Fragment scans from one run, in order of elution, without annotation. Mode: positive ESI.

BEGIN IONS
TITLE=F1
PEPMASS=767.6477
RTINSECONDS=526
88.113 80
100.113 98
101.113 85
102.129 999
103.088 221
103.133 148
184.072 93
383.312 51
END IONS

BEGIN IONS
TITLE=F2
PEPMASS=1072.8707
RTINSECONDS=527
383.315 146
465.396 129
521.455 100
682.595 999
1072.861 110
END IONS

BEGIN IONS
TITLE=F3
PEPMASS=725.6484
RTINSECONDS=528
59.063 616
60.065 100
88.115 780
335.123 118
354.381 81
357.205 297
370.355 186
485.354 189
542.488 170
542.500 433
620.616 182
620.632 147
638.636 526
666.483 999
690.614 113
713.563 790
713.599 86
END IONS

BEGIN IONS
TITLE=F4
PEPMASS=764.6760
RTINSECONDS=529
74.098 148
100.113 33
184.074 12
579.535 36
764.674 999
END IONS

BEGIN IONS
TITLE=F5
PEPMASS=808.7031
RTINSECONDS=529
184.073 51
201.148 95
311.237 50
463.378 999
487.378 521
493.424 41
495.439 171
509.420 90
511.379 242
535.434 132
591.496 97
619.530 53
625.514 48
647.504 271
749.504 75
791.618 281
END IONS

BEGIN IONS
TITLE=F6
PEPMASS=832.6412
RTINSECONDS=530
184.073 999
185.079 217
186.075 166
397.384 231
519.439 443
521.452 364
533.418 378
535.431 320
559.431 269
575.505 217
599.501 177
615.496 660
649.519 796
759.567 209
773.510 972
797.660 153
815.638 313
815.676 397
END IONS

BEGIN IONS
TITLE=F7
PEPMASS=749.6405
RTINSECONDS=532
59.064 199
264.269 70
614.621 30
632.634 344
650.644 101
749.637 999
END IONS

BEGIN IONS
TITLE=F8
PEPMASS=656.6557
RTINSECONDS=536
309.047 13
383.312 133
411.347 65
439.375 220
467.411 97
495.441 90
591.388 18
608.631 9
621.437 11
638.638 13
639.432 17
647.445 13
647.468 13
656.648 999
END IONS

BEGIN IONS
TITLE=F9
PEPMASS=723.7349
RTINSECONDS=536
59.063 87
74.098 95
88.115 44
264.267 89
369.346 50
370.359 37
426.368 40
439.378 44
445.379 26
463.379 30
492.398 31
608.567 52
614.623 86
632.633 441
650.639 189
663.444 43
706.605 24
723.735 999
END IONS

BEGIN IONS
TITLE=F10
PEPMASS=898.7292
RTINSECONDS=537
184.073 195
599.473 48
739.577 85
740.586 76
761.515 41
773.549 65
778.603 52
810.598 166
811.600 999
811.675 96
837.677 49
838.611 62
838.680 423
839.591 127
839.619 49
863.706 60
881.696 49
881.730 42
END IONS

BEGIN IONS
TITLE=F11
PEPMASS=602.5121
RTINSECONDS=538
88.114 999
417.260 54
END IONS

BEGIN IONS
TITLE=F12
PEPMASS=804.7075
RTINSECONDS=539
88.114 311
184.074 18
493.427 67
545.454 14
621.481 13
745.477 13
787.649 16
804.700 999
END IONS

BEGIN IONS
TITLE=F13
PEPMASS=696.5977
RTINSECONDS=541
293.215 58
311.224 52
369.352 519
397.335 32
411.346 26
423.347 30
439.377 158
451.381 34
479.417 43
507.437 29
535.470 27
581.540 145
661.609 41
678.674 91
679.562 33
696.601 999
END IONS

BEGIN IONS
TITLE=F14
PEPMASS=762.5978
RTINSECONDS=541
184.074 163
261.222 53
262.227 49
461.363 208
462.366 473
463.374 712
464.382 798
465.388 952
466.398 543
467.401 496
599.504 108
600.505 388
601.511 999
727.613 166
745.626 729
END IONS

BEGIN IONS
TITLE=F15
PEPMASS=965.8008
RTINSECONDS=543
184.073 174
878.698 999
930.765 80
965.796 955
END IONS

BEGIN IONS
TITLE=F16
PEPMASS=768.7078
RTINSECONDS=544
100.113 31
101.109 27
102.129 461
184.074 42
627.535 29
768.703 999
END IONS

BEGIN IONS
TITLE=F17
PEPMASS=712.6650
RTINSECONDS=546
411.347 196
412.351 440
413.354 369
466.396 45
467.402 48
493.424 99
494.428 349
495.432 467
521.456 79
522.460 240
523.463 999
551.494 66
END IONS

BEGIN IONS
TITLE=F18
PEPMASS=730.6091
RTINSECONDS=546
135.119 41
184.074 105
243.204 51
257.221 57
327.231 43
369.352 999
695.573 303
715.578 263
730.606 98
END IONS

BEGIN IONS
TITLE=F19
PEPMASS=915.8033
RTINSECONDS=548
597.491 58
598.489 109
602.530 59
604.542 67
616.498 59
618.504 40
715.584 46
828.682 201
880.745 999
898.744 64
END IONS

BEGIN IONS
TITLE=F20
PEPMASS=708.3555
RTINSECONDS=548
88.114 92
161.134 61
303.236 115
304.230 105
369.352 254
370.351 388
370.368 190
371.359 527
411.347 999
463.365 94
491.396 201
491.414 368
519.447 573
547.470 286
593.546 146
667.249 143
673.585 468
673.613 123
END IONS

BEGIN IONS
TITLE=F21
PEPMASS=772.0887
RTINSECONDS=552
184.070 328
352.221 206
353.213 83
361.352 114
369.136 92
431.266 62
431.288 124
439.376 100
611.883 205
612.892 89
640.646 91
641.611 91
641.637 157
711.567 242
712.558 461
741.597 299
754.579 82
772.085 999
END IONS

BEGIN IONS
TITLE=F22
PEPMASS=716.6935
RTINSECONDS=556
59.063 150
88.112 37
381.344 34
412.348 18
419.267 36
434.339 37
550.488 31
575.505 283
601.514 173
698.591 47
716.698 999
END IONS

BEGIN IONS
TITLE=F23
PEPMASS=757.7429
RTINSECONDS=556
88.111 19
100.112 214
184.073 289
185.073 19
221.085 46
337.245 165
338.237 88
361.346 39
397.293 55
411.326 56
465.396 59
697.590 399
698.462 54
698.488 18
757.741 999
END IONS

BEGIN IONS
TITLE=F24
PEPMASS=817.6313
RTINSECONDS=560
184.073 170
185.076 34
186.077 11
513.387 11
645.485 7
759.569 11
799.698 7
800.745 21
817.631 999
END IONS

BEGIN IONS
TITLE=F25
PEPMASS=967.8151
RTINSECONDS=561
184.073 168
685.564 27
794.634 29
880.711 552
932.775 36
967.815 999
END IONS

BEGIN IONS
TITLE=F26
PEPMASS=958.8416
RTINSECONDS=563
88.113 81
605.552 22
613.483 19
623.499 16
647.502 187
649.520 35
659.521 9
857.709 12
871.690 46
941.724 61
958.830 999
END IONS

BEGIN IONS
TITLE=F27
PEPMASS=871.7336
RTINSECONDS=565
74.098 22
100.116 6
184.073 57
185.079 6
231.211 5
277.217 50
577.519 60
589.484 68
615.495 114
783.565 5
784.581 103
871.730 999
END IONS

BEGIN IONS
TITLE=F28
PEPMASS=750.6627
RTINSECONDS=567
88.112 56
451.377 89
453.395 79
463.377 59
465.392 28
467.402 10
477.399 29
491.410 12
493.426 170
521.458 14
550.557 20
561.482 59
575.497 10
577.519 12
589.518 66
733.628 13
743.615 35
750.654 999
END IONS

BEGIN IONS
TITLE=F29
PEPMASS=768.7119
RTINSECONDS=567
74.098 562
123.118 88
149.135 132
151.075 415
163.147 84
177.164 100
184.075 211
191.106 281
205.122 176
217.195 77
219.137 83
397.313 127
465.378 96
511.379 317
521.459 104
533.435 92
627.548 78
751.640 999
END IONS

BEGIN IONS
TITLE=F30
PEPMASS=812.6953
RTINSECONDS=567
135.116 46
149.132 52
163.148 45
184.073 269
197.080 999
203.179 43
231.101 50
237.111 86
251.126 49
263.129 50
441.302 40
467.410 211
491.407 41
511.374 42
535.373 46
627.527 46
777.610 90
795.628 847
END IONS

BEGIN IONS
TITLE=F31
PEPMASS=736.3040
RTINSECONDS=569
116.144 42
184.072 137
185.077 69
431.280 67
437.377 43
439.379 999
463.376 457
465.399 56
491.410 240
519.437 729
521.471 52
547.454 78
547.473 166
575.480 78
575.505 297
611.249 47
701.574 239
701.681 46
END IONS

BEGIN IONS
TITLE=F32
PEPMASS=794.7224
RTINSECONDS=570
74.099 210
184.073 25
511.376 20
794.718 999
END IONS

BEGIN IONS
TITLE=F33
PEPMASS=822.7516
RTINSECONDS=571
74.098 33
100.112 13
102.129 319
735.574 23
822.748 999
END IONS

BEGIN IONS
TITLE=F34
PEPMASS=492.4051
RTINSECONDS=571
102.129 999
363.175 99
475.296 116
492.409 669
END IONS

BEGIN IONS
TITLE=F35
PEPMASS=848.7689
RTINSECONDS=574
74.098 37
100.112 11
102.129 281
184.072 24
760.579 16
761.587 98
848.763 999
END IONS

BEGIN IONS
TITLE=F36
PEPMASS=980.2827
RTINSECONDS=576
221.085 27
281.051 72
291.233 28
341.016 40
355.071 78
429.086 116
503.108 97
655.497 41
822.655 20
898.698 23
963.726 458
980.275 999
END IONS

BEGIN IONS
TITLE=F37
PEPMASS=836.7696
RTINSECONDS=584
88.114 604
577.516 191
836.763 999
END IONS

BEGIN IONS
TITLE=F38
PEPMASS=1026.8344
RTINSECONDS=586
88.113 29
429.371 447
430.383 63
445.365 187
446.374 62
1026.826 999
END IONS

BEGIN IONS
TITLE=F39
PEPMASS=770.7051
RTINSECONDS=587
467.411 46
468.409 67
469.417 106
470.417 150
471.421 67
493.428 32
494.429 40
495.433 67
496.433 97
497.437 63
525.469 34
551.494 36
553.498 35
577.521 34
579.527 52
580.526 78
581.530 78
770.702 999
END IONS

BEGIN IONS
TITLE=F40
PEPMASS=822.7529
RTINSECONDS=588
74.099 123
184.075 15
521.455 8
522.456 17
523.459 22
524.463 13
525.465 12
539.410 46
565.417 10
603.534 14
604.532 18
605.523 16
622.484 10
735.577 22
804.689 8
805.702 9
805.775 12
822.747 999
END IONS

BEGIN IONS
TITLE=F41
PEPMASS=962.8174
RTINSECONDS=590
88.113 80
519.431 20
601.513 21
603.533 28
605.471 17
615.493 35
649.512 40
651.534 110
792.710 19
798.664 39
875.733 16
902.660 38
903.642 28
927.805 26
945.630 110
945.741 64
945.790 25
962.808 999
END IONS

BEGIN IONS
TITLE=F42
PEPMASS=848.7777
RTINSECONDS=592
74.098 301
184.073 169
547.465 52
548.474 143
549.472 192
550.478 238
550.504 65
551.487 242
575.493 116
600.500 81
601.511 213
602.519 164
603.516 171
605.516 68
760.567 91
760.587 85
761.588 999
831.720 253
END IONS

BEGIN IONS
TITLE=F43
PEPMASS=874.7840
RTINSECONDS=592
74.098 173
100.113 13
184.072 17
570.463 8
646.484 11
759.576 10
786.600 9
787.599 87
874.777 999
END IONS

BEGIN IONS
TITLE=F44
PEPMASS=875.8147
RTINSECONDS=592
74.098 999
75.101 93
100.114 68
184.074 146
601.513 60
602.518 53
690.645 65
759.565 47
760.588 174
787.606 83
788.617 829
788.670 52
858.802 51
END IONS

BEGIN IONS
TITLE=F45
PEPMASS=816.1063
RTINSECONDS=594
184.072 999
185.080 46
250.250 42
495.438 80
519.443 46
521.453 92
599.518 115
799.676 70
END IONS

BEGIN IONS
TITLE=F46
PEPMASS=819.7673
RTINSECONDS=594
518.429 96
519.440 526
520.443 833
521.455 551
522.458 864
523.471 188
524.474 334
545.456 164
546.459 333
573.487 114
574.490 276
576.506 164
601.517 406
602.521 999
603.534 65
604.536 72
784.690 96
802.698 372
END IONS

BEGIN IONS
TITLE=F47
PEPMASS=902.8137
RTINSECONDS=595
74.098 27
102.128 201
184.073 19
787.599 28
815.637 9
815.702 54
885.791 13
900.685 12
902.808 999
END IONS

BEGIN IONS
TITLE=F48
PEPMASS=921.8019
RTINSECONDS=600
287.237 67
339.290 83
574.490 93
575.502 224
576.506 334
599.502 481
600.506 999
601.518 132
602.520 233
621.486 127
622.491 288
623.503 145
624.505 301
625.519 95
626.521 244
648.503 81
650.521 65
904.745 635
END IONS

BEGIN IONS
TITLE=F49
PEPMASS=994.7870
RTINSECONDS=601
88.114 43
116.143 999
429.371 650
445.366 99
649.521 134
907.725 57
977.742 45
END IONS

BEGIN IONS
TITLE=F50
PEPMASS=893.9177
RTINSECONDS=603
88.114 640
89.117 180
116.144 999
117.147 139
522.462 40
576.382 43
578.511 50
606.544 52
806.575 135
858.718 75
876.714 97
876.780 82
END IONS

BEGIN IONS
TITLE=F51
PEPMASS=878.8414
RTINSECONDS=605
74.098 410
75.101 48
102.129 999
184.074 237
603.529 58
763.619 78
791.619 66
861.728 55
END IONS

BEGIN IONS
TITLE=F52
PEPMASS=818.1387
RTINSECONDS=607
125.003 81
184.075 777
185.076 131
518.516 164
519.441 999
521.454 926
521.482 110
601.501 143
601.522 944
760.588 498
END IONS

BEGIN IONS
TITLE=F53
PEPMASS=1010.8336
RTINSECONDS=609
429.372 999
430.381 44
445.367 193
928.745 237
1010.839 556
END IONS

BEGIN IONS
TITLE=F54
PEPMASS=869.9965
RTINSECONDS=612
184.077 238
523.489 178
524.481 89
547.470 91
548.470 137
570.575 325
782.557 999
782.584 218
852.743 114
END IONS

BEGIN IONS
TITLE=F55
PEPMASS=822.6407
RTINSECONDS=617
265.252 42
521.455 455
523.470 959
549.485 999
551.505 166
577.516 888
605.549 434
805.728 68
END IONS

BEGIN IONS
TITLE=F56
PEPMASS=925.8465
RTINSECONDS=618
287.237 86
339.290 126
340.293 72
575.503 147
576.507 229
578.522 84
601.519 124
602.523 225
603.534 615
604.538 999
625.519 334
626.522 668
627.534 119
628.538 254
651.534 109
652.538 280
890.767 78
908.778 794
END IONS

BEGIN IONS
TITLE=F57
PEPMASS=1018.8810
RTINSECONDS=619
88.113 125
549.474 10
549.500 10
550.498 31
576.516 7
578.517 6
603.533 13
604.531 10
677.439 7
801.662 10
848.807 13
854.727 31
854.758 8
958.708 6
1000.704 11
1001.705 108
1001.811 8
1018.876 999
END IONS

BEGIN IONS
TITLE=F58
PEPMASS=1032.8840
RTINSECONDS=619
100.114 40
102.129 143
202.120 15
202.160 11
841.469 13
848.764 70
874.751 13
937.536 20
937.571 101
955.533 19
967.605 23
983.771 19
997.698 19
999.784 14
1014.994 10
1015.830 24
1015.851 14
1032.893 999
END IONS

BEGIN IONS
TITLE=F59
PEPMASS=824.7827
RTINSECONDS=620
495.437 89
521.455 137
522.459 420
523.467 688
524.475 965
525.479 999
549.486 184
550.492 546
551.494 922
552.507 83
553.512 98
577.519 110
578.521 501
579.524 650
605.547 64
606.553 304
607.558 508
807.732 60
END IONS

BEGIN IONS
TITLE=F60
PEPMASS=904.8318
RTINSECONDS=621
74.098 208
601.516 43
602.522 233
603.521 673
604.528 999
605.534 862
606.543 374
607.546 269
647.505 268
887.787 216
END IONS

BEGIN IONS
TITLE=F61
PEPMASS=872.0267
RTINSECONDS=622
549.485 194
551.487 492
551.513 288
574.489 113
575.501 999
575.524 57
576.512 43
598.480 87
603.517 218
784.581 421
854.749 104
END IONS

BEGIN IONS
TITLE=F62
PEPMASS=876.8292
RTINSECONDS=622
263.238 42
575.502 360
576.505 851
577.509 971
578.520 822
579.523 842
601.518 330
602.520 897
603.523 999
604.539 55
605.539 63
841.753 63
859.764 378
END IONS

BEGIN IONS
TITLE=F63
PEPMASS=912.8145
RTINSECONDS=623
264.266 41
577.520 98
591.531 121
603.538 51
607.852 222
608.859 851
609.865 999
610.870 804
611.877 581
612.609 71
612.885 329
613.520 133
613.892 117
615.532 66
625.520 51
639.533 49
894.860 423
895.773 129
END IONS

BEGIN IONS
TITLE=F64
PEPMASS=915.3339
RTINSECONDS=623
609.866 67
610.872 588
611.878 606
612.885 410
613.891 183
614.893 27
915.331 999
END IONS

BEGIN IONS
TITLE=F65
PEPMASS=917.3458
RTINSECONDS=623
611.878 180
612.883 926
613.889 688
614.894 121
917.342 999
END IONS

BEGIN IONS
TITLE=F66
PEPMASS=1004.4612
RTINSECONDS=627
102.127 128
116.145 67
601.519 131
602.518 64
603.534 526
619.548 97
627.554 65
631.556 115
687.635 263
705.581 355
707.596 73
922.287 79
922.718 83
944.734 320
969.878 170
986.800 123
987.830 473
1004.456 999
END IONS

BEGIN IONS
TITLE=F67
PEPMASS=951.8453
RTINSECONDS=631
311.235 66
604.535 56
605.550 605
606.553 999
649.516 113
650.523 235
651.531 110
652.538 272
934.793 192
END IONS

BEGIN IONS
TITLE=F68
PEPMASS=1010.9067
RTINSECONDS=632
102.129 195
152.081 17
369.350 29
370.361 38
577.507 65
579.534 15
850.774 9
856.766 9
876.763 18
876.807 64
881.719 13
881.756 22
908.773 9
993.754 14
1010.906 999
END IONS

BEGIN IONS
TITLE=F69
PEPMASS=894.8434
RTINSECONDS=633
59.063 54
88.112 206
184.071 14
325.105 49
621.531 34
806.567 19
809.640 77
829.635 58
829.661 136
829.688 39
859.706 39
894.834 999
END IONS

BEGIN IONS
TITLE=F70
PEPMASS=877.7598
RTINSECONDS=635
575.503 120
576.506 224
577.516 725
578.520 999
579.533 115
580.535 202
603.532 555
604.536 816
860.777 103
END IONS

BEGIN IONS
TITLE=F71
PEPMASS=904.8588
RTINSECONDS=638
575.502 72
601.519 140
602.522 453
603.528 713
604.537 879
605.541 999
606.553 380
607.557 459
631.561 81
887.795 182
END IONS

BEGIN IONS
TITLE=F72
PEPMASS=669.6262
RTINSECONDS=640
369.351 237
370.355 823
371.359 999
372.362 475
669.628 670
END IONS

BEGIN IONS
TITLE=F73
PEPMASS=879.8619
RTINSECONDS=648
521.454 78
522.458 118
577.517 553
578.520 966
579.532 573
580.535 936
605.549 499
606.552 999
662.615 133
862.789 42
END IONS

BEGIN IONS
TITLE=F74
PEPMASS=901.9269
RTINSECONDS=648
600.506 43
601.517 511
602.522 999
602.623 42
603.532 233
604.537 462
786.604 42
883.769 40
884.777 180
END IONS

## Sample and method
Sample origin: Homo sapiens
Material: postmortem serum
Method: positive mode
Clinical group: control (non-SIDS death)
Data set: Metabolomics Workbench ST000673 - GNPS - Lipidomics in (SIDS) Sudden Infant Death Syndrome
